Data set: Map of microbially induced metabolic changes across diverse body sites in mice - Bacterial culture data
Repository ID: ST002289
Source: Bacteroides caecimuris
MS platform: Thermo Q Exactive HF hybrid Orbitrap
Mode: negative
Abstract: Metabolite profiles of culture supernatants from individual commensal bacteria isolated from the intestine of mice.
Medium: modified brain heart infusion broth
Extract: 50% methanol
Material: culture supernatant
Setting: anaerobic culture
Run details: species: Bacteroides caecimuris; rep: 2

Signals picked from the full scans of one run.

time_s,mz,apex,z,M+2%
445,397.068,2.5e4,-,-
445,533.158,2.2e4,1,-
445,452.014,2.0e4,-,-
445,279.134,1.8e4,-,-
445,84.009,1.8e4,-,-
445,306.011,1.6e4,-,-
445,303.166,1.5e4,-,-
445,519.095,1.4e4,-,-
445,347.977,1.3e4,-,-
445,283.957,1.3e4,-,-
445,226.071,1.3e4,-,-
445,240.021,1.3e4,-,-
445,341.107,5.6e4,1,-
445,399.094,4.4e4,1,-
445,153.031,2.7e4,-,-
445,156.063,2.5e4,-,-
445,142.981,2.4e4,-,-
445,405.102,2.2e4,-,-
445,179.055,1.8e4,-,-
445,289.955,1.8e4,-,-
446,358.175,4.6e4,-,-
446,320.160,4.1e4,1,-
446,61.988,3.1e4,-,-
446,560.273,1.5e4,1,-
447,161.045,4.5e4,1,21
447,135.970,4.0e4,-,-
447,269.110,2.7e4,-,-
447,103.003,1.5e4,-,-
448,159.868,3.8e4,-,-
448,286.103,2.2e4,-,-
448,332.160,2.0e4,1,-
448,444.173,1.9e4,1,-
448,184.072,1.9e4,-,-
448,297.144,1.6e4,-,-
448,348.158,1.3e4,-,-
449,595.271,2.5e4,1,-
449,214.127,2.4e4,-,-
449,587.266,2.0e4,1,-
449,545.280,1.6e4,-,-
450,134.864,6.9e4,-,-
